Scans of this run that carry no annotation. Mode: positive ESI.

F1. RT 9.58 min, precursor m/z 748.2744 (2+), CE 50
224.2115,0.15
261.0875,0.82
283.0689,1.00
448.8817,0.16
503.1492,0.20
644.8128,0.18
913.9710,0.16

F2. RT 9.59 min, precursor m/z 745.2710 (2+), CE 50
261.0868,1.00
277.0601,0.41
567.3013,0.17
1419.0576,0.18

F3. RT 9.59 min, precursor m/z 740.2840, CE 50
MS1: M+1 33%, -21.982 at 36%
106.0164,0.05
157.1325,0.08
261.0878,1.00
262.0912,0.57
263.0847,0.48
264.0874,0.18
349.0760,0.04

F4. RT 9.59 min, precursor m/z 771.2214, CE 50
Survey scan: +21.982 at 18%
294.0076,0.03
295.0252,0.24
296.0236,1.00
296.0670,0.04
337.0536,0.04
533.1228,0.04
534.1210,0.31

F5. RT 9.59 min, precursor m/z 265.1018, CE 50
52.5239,0.07
56.3971,0.08
72.3388,0.08
114.0722,0.11
129.6966,0.08
247.0920,1.00
254.5742,0.09

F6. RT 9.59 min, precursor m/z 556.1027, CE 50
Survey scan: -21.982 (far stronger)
225.8181,0.37
261.0882,1.00
318.0054,0.60
468.5572,0.40
549.2077,0.41

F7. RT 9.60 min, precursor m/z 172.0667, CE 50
60.0565,0.80
67.0544,0.24
77.0272,1.00
78.0361,0.23
90.9777,0.16
106.0145,0.21

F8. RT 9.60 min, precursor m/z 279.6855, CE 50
58.0651,1.00
70.0656,0.35
76.0822,0.35
84.0808,0.47
95.1212,0.37
120.0806,0.63
146.0315,0.38
245.9969,0.39

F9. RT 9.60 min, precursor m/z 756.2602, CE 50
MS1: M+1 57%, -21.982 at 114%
120.0684,0.42
159.1243,0.43
277.0605,1.00
278.0648,0.40
279.0586,0.90
320.8729,0.41
426.2079,0.58

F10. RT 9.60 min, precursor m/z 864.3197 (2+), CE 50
237.0560,0.07
241.0728,0.07
261.0877,1.00
277.0627,0.57
289.8291,0.07
317.8565,0.08
499.1837,0.10
732.8075,0.06
1008.3006,0.08

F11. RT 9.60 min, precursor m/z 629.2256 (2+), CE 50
156.1683,0.74
261.0876,1.00
313.7754,0.86
318.4170,0.79
396.0197,0.91
457.5107,0.86
464.3252,0.78
750.7961,0.92
963.5740,0.94

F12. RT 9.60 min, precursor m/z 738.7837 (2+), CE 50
157.1331,0.05
261.0877,1.00
262.0907,0.37
263.0844,0.14

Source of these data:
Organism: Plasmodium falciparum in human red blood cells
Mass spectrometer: Thermo Orbitrap Exploris 240
This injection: health: infected; time: 12 h; strain: PfD7-GFP; material: red blood cells; treatment: vehicle (DMSO); chromatography: HILIC; Atlantis Premier BEH Z-HILIC (100 x 2.1mm, 1.7um)
Study: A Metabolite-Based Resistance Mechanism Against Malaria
